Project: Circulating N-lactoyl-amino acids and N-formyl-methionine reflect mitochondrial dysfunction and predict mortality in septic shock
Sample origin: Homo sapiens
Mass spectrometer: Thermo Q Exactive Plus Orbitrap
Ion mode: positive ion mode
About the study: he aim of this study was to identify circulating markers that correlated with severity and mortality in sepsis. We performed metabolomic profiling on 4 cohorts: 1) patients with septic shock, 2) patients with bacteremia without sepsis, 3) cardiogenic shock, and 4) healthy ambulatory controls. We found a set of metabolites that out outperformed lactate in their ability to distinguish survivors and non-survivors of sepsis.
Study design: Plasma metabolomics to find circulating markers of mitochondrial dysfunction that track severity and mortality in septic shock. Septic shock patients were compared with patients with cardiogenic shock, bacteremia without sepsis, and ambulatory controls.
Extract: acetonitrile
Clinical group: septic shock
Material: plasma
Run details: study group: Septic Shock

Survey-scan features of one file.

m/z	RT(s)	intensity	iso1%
586.813	329	3.6e5	-
109.917	329	3.4e5	-
474.803	329	3.4e5	-
320.877	329	3.1e5	-
785.703	329	3.1e5	-
686.728	329	3.0e5	-
670.758	329	2.8e5	-
768.713	329	2.8e5	-
610.851	329	2.8e5	-
866.710	329	2.6e5	-
356.855	329	2.6e5	-
834.691	329	2.4e5	-
826.775	329	2.3e5	-
735.716	329	2.3e5	-
589.748	329	2.3e5	-
236.903	329	2.2e5	-
514.832	329	2.2e5	-
632.802	329	2.1e5	-
98.926	329	2.1e5	-
696.779	329	2.1e5	-
670.737	329	2.1e5	-
124.923	329	1.9e5	-
708.828	329	1.7e5	-
697.781	329	1.7e5	-
902.650	329	1.7e5	-
534.805	329	1.7e5	-
650.786	329	1.7e5	-
572.761	329	1.5e5	-
121.916	329	1.4e5	-
140.936	330	1.8e6	-
180.872	330	1.2e6	-
330.819	330	1.0e6	-
276.850	330	6.2e5	-
185.939	330	5.7e5	-
110.027	330	5.5e5	-
121.923	330	5.2e5	-
306.902	330	4.0e5	-
251.008	330	3.9e5	-
305.991	330	3.4e5	-
138.933	330	3.4e5	-
300.155	330	3.3e5	-
617.771	330	3.0e5	-
404.879	330	2.7e5	-
84.911	330	2.6e5	-
268.946	330	2.4e5	-
79.990	330	2.1e5	-
315.879	330	1.9e5	-
83.222	330	1.8e5	-
236.905	330	1.8e5	-
137.818	330	1.2e5	-
459.898	331	2.0e6	-
132.102	331	1.9e6	-
132.066	331	1.9e6	-
557.875	331	1.9e6	-
170.058	331	1.7e6	-
655.852	331	1.6e6	18
208.014	331	1.4e6	-
562.883	331	1.3e6	-
660.863	331	1.2e6	-
207.978	331	9.5e5	-
244.901	331	5.8e5	-
259.093	331	5.7e5	-
756.839	331	4.7e5	-
265.035	331	4.4e5	-
753.829	331	3.6e5	-
188.935	331	3.5e5	-
368.926	331	3.2e5	-
695.785	331	3.2e5	-
297.048	331	3.2e5	-
758.838	331	3.1e5	-
562.863	331	2.9e5	-
796.775	331	2.7e5	-
700.795	331	2.6e5	-
894.751	331	2.6e5	-
662.859	331	2.1e5	-
597.808	331	2.0e5	-
172.056	331	1.8e5	-
793.761	331	1.8e5	-
234.937	331	1.6e5	-
564.881	331	1.6e5	-
210.012	331	1.5e5	-
634.785	331	1.4e5	-
268.952	332	1.9e6	-
298.990	332	1.6e6	-
393.957	332	1.5e6	-
396.967	332	1.4e6	-
322.920	332	1.4e6	-
224.943	332	1.0e6	-
464.906	332	9.1e5	-
404.866	332	9.1e5	-
687.888	332	9.1e5	-
319.910	332	9.0e5	-
589.911	332	6.5e5	-
559.873	332	6.2e5	-
592.922	332	6.1e5	-
401.856	332	5.8e5	-
221.933	332	5.5e5	-
461.896	332	5.2e5	-
292.970	332	5.1e5	-
366.911	332	4.8e5	-
